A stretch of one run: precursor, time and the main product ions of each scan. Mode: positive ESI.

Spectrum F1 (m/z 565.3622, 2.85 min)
strong (>30%): 565.362 547.333 133.085 89.058
medium (5-30%): 549.338 548.336 293.143 265.163 221.137 177.111
weak (<5%): 309.190 87.043

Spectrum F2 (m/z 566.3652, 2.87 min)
strong (>30%): 564.359 547.333 133.085 89.058
medium (5-30%): 566.365 548.336 221.137 177.111
weak (<5%): 549.338

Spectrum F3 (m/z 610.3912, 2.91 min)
strong (>30%): 608.386 591.359 133.085
medium (5-30%): 610.392 592.362 177.111 89.059
weak (<5%): 221.138

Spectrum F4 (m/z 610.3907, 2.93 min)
strong (>30%): 608.386 591.359 133.085
medium (5-30%): 610.391 592.362 177.111 89.058
weak (<5%): 221.137

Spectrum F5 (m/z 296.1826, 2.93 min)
strong (>30%): 133.085 89.058
medium (5-30%): 177.111 155.098 146.092 134.089 124.080 102.066 87.042 80.053
weak (<5%): 221.138 164.102

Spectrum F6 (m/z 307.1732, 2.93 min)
strong (>30%): 166.090 144.076 133.083 89.058
medium (5-30%): 305.148 267.155 221.138 193.065 188.101 177.112 175.093 147.022 146.095 145.081 134.091 107.082 90.064 87.042

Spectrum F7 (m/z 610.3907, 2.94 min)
strong (>30%): 608.386 591.359 133.085
medium (5-30%): 610.391 592.362 177.111 89.058
weak (<5%): 221.137

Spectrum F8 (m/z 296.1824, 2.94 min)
strong (>30%): 133.085 89.059
medium (5-30%): 199.126 177.110 155.100 146.091 134.088 124.079 102.066 87.042 80.053
weak (<5%): 221.138 90.063

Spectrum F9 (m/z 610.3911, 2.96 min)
strong (>30%): 608.386 591.359 133.085 89.059
medium (5-30%): 610.390 592.362 177.111

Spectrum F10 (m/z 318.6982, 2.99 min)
strong (>30%): 177.111 133.085 89.058
medium (5-30%): 221.137 199.125 155.098 146.093 134.089 124.080 102.066 80.053
weak (<5%): 87.043

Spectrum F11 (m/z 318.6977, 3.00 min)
strong (>30%): 177.111 133.085 89.059
medium (5-30%): 221.138 199.125 155.098 146.093 124.080 102.067 80.054
weak (<5%): 107.069 90.061 87.043

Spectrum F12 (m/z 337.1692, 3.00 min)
strong (>30%): 337.169
medium (5-30%): 315.157 277.096 251.080 233.069 207.052 177.111 166.090 133.084 89.059
weak (<5%): 329.186 318.196 221.136 196.085 189.042 163.026 145.017 144.076

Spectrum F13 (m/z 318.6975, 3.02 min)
strong (>30%): 177.111 133.085 89.058
medium (5-30%): 221.139 199.124 155.098 146.092 124.079 102.066 80.053
weak (<5%): 168.109 164.104 134.087 87.043

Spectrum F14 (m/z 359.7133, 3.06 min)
strong (>30%): 188.103 177.112 166.090 133.085 89.059
medium (5-30%): 351.201 340.711 337.168 277.096 254.145 251.079 232.128 221.138 210.116 207.053 189.041 144.076 134.089

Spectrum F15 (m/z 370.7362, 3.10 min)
strong (>30%): 177.111 133.085 89.058
medium (5-30%): 369.181 362.723 362.222 265.164 243.151 221.138 199.126 166.089 155.098 146.093 124.080 102.067 87.042 80.054
weak (<5%): 178.113

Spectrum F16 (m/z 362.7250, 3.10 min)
strong (>30%): 177.111 133.085 89.058
medium (5-30%): 221.138 199.124 155.098 146.093 124.080 111.072 102.066 87.042 80.054
weak (<5%): 168.107 90.062

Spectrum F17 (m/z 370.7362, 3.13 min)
strong (>30%): 177.111 155.099 133.085 89.058
medium (5-30%): 362.725 362.223 265.165 243.151 221.137 199.125 146.093 134.088 124.080 102.067 87.042 80.054
weak (<5%): 164.104 144.075

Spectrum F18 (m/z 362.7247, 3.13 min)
strong (>30%): 177.111 133.085 89.058
medium (5-30%): 221.137 199.126 155.098 146.093 124.080 111.072 102.066 87.042 80.053
weak (<5%): 134.088 90.061

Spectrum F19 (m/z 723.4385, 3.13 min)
strong (>30%): 723.439 177.111 133.085 89.058
medium (5-30%): 397.241 353.214 309.187 265.164 221.140 175.096 87.042
weak (<5%): 679.413 485.299 441.270 161.120 131.068 103.037 90.063

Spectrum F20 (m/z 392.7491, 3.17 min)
strong (>30%): 177.111 133.085 89.058
medium (5-30%): 384.236 265.163 243.150 221.136 199.125 155.099 146.093 124.079 102.066 87.042 80.053
weak (<5%): 384.737 164.103 134.088 90.063

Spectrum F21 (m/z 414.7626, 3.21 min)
strong (>30%): 221.138 177.111 133.085 89.059
medium (5-30%): 413.208 406.752 406.249 265.165 243.152 199.125 166.090 155.098 134.088 124.079 102.067 87.042
weak (<5%): 188.099 90.061

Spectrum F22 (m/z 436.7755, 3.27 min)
strong (>30%): 221.139 177.111 133.085 89.058
medium (5-30%): 428.762 428.261 265.164 243.152 199.125 166.089 155.099 146.094 134.089 131.069 124.079 102.067 87.042 80.054

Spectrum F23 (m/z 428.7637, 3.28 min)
strong (>30%): 177.111 133.085 89.058
medium (5-30%): 265.166 243.154 221.138 199.125 168.105 155.098 146.092 134.087 131.068 124.079 102.066 87.042 80.053
weak (<5%): 164.105 103.036

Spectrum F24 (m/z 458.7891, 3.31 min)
strong (>30%): 221.138 177.111 133.085 89.058
medium (5-30%): 457.236 450.777 450.276 265.163 243.150 199.125 178.114 166.089 155.098 131.069 124.080 102.066 87.042 80.054

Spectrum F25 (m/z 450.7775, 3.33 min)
strong (>30%): 177.112 155.099 133.085 89.058
medium (5-30%): 243.149 221.137 199.123 175.093 168.108 146.093 134.088 131.069 124.080 103.037 102.067 87.042 80.053
weak (<5%): 265.165

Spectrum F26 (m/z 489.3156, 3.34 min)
strong (>30%): 481.304 480.801 472.288 221.140 177.112 133.085 89.058
medium (5-30%): 483.784 483.281 481.805 472.790 265.164 243.152 199.124 188.102 166.089 155.098 87.042

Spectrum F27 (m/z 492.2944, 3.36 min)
strong (>30%): 177.111 133.085 89.058
medium (5-30%): 483.783 483.279 481.806 481.305 480.802 472.788 472.289 265.165 254.141 232.130 221.138 210.115 199.126 188.102 166.088

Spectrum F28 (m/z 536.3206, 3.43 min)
strong (>30%): 527.307 525.333 524.831 177.110 133.085 89.058
medium (5-30%): 536.320 533.341 527.807 525.835 516.817 516.315 265.164 232.128 221.137 210.116 199.125 188.103

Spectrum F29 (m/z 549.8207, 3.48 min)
strong (>30%): 177.111 133.085 89.059
medium (5-30%): 546.843 265.164 243.152 221.137 199.125 188.101 178.114 166.090 155.098 144.077 134.088 124.079 102.067 87.042 80.053

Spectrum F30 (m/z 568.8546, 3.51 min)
strong (>30%): 221.138 177.111 133.085 89.059
medium (5-30%): 568.857 567.300 560.846 560.345 295.691 265.165 243.151 199.125 188.102 155.100 134.089 131.069 87.042 80.053

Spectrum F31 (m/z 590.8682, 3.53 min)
strong (>30%): 177.111 133.085 89.058
medium (5-30%): 590.869 589.315 582.354 274.179 265.163 243.150 221.137 199.124 155.099 134.089 124.080 117.089 87.042
weak (<5%): 309.190 90.063

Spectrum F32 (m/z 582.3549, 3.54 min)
strong (>30%): 221.137 199.124 177.111 133.085 89.059
medium (5-30%): 580.339 576.350 575.845 571.835 265.165 243.150 155.100 134.089 124.079 102.067 90.063 87.042 80.055

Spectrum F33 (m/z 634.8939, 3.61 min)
strong (>30%): 177.111 133.084 89.058
medium (5-30%): 634.894 633.334 353.210 295.692 265.163 243.151 221.138 219.120 199.120 166.088 134.087 124.079 103.036 102.066 87.041

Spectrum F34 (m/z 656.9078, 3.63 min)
strong (>30%): 656.908 177.112 133.085 89.058
medium (5-30%): 655.349 653.388 317.709 309.193 295.690 274.180 265.163 243.152 221.137 199.124 131.069 102.068 90.063 87.042

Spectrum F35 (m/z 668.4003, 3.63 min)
strong (>30%): 668.400 666.429 665.922 665.422 657.411 656.908 177.111 133.084 89.058
medium (5-30%): 659.888 659.384 657.907 295.692 265.164 221.137 155.098 124.080 87.043

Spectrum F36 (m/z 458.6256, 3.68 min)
strong (>30%): 177.112 133.085 89.058
medium (5-30%): 265.165 239.152 221.134 210.114 199.125 190.121 168.106 166.090 155.099 146.093 124.080 103.038 102.066 87.041 80.053

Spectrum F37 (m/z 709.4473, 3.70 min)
strong (>30%): 709.450 133.085 89.059
medium (5-30%): 703.433 701.938 701.432 700.935 265.167 243.150 221.133 199.123 177.115 134.089 131.072 124.079 117.089 103.037 102.067

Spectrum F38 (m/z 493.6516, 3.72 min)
strong (>30%): 177.111 133.085 89.059
medium (5-30%): 309.191 265.169 243.150 221.137 210.119 199.124 166.090 155.099 146.093 144.076 134.089 124.080 102.067 87.041 80.053

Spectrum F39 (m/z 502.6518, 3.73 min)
strong (>30%): 221.137 177.111 133.084 89.059
medium (5-30%): 265.166 243.150 232.128 210.116 199.124 166.089 155.099 146.093 144.076 134.088 124.083 102.067 87.042 80.053

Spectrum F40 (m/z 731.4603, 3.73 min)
strong (>30%): 731.460 722.953 133.085 89.058
medium (5-30%): 729.935 725.438 724.449 723.951 723.461 525.288 230.154 221.139 188.106 177.110 155.098 131.068 103.037 90.061

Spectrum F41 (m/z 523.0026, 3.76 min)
strong (>30%): 520.283 221.137 177.111 133.085 89.058
medium (5-30%): 521.284 518.961 517.327 265.162 243.151 232.126 199.126 188.100 166.089 144.076 124.080 102.067 80.054

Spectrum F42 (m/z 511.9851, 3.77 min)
strong (>30%): 215.127 177.111 133.086 89.058
medium (5-30%): 497.298 479.288 259.153 243.151 232.127 221.138 199.127 178.112 155.097 146.093 144.077 124.080 87.041 80.055

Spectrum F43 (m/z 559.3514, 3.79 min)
strong (>30%): 215.127
medium (5-30%): 559.352 542.324 541.324 523.312 347.207 303.180 259.154 216.130 133.085 89.059
weak (<5%): 524.315 197.118

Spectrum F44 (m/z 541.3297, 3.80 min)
strong (>30%): 221.137 215.127 177.111 133.085 89.058
medium (5-30%): 523.311 265.163 259.150 243.150 199.124 188.105 168.106 166.089 155.099 146.094 124.080 102.065 87.042

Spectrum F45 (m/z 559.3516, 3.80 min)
strong (>30%): 215.127
medium (5-30%): 559.350 541.322 524.316 523.308 303.179 259.153 216.130 133.085 89.059
weak (<5%): 347.206 197.117

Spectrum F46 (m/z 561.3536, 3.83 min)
strong (>30%): 221.138 215.127 177.111 133.085 89.058
medium (5-30%): 559.348 558.346 541.313 523.315 265.166 259.153 243.148 216.129 199.128 155.098 124.079 102.066 87.042

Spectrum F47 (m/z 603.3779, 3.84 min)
strong (>30%): 603.377 215.127
medium (5-30%): 586.354 585.349 568.343 567.335 347.206 303.180 259.153 216.131 133.085 89.058
weak (<5%): 177.111

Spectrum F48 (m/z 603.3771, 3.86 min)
strong (>30%): 215.127
medium (5-30%): 603.378 585.349 568.338 567.337 303.179 259.153 216.132 133.084 89.058
weak (<5%): 586.351 347.203 241.144 197.116 177.112

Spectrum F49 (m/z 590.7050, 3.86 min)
strong (>30%): 221.139 177.111 133.085 89.059
medium (5-30%): 299.174 265.162 254.144 230.151 210.114 199.124 188.101 166.090 146.094 144.077 124.081 117.089 102.067 87.042

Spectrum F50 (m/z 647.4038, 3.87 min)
strong (>30%): 647.404 215.127
medium (5-30%): 630.385 629.376 611.365 347.206 303.180 259.154 216.130 177.110 133.085 89.059
weak (<5%): 197.115

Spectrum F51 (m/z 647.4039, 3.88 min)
strong (>30%): 647.405 215.127
medium (5-30%): 630.375 629.374 611.365 347.208 303.180 259.154 216.131 133.085 89.058
weak (<5%): 197.116 177.111

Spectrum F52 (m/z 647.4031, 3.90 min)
strong (>30%): 215.126
medium (5-30%): 647.404 629.380 611.368 347.208 303.179 259.152 216.131 197.115 133.085 89.059
weak (<5%): 177.111

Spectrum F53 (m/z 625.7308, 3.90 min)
strong (>30%): 623.033 622.029 215.128 177.111 133.084 89.059
medium (5-30%): 624.035 620.398 540.002 475.992 393.972 259.151 221.137 199.124 124.080 117.091 102.067 87.042

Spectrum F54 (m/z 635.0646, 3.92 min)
strong (>30%): 177.112 133.085 89.058
medium (5-30%): 265.163 254.145 243.149 221.136 201.151 199.124 188.100 168.105 155.093 146.092 134.091 124.079 117.087 103.037 87.042

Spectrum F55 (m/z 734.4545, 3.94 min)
strong (>30%): 734.455 215.127
medium (5-30%): 717.426 303.180 259.153 216.129 197.117 133.085 89.059
weak (<5%): 699.405

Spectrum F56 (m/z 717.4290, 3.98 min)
strong (>30%): 717.433 699.411 216.135 215.129 133.086
medium (5-30%): 714.456 701.395 700.431 529.306 399.185 303.180 259.156 212.802 197.116 189.112 177.107 175.098 115.076

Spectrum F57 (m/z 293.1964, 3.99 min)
strong (>30%): 143.104
medium (5-30%): 285.887 269.012 249.111 233.160 217.103 213.149 189.164 165.129 155.101 144.110 137.042 135.112 120.080 119.082 95.088 93.068 81.065

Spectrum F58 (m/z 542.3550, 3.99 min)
strong (>30%): 542.357 199.131 177.112 133.084 89.059
medium (5-30%): 540.329 507.320 265.160 254.144 232.127 221.138 200.133 166.087 155.105 146.092 144.079 124.081 87.041

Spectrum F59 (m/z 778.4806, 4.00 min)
strong (>30%): 778.481 215.127
medium (5-30%): 761.458 303.180 259.152 216.129 177.115 133.084 89.059
weak (<5%): 762.471 743.439 391.232 347.206 239.160 197.116

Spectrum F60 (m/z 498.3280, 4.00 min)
strong (>30%): 199.131
medium (5-30%): 498.327 463.292 229.141 200.134 133.087 89.058
weak (<5%): 464.303 102.068

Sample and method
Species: Homo sapiens
Instrument: maXis
Study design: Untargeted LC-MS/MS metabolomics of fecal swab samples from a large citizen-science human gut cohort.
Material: feces
Extract: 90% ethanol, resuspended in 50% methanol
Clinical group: unhealthy (not otherwise specified)
Title: AmericanGut3K dataset
Keywords: Fecal
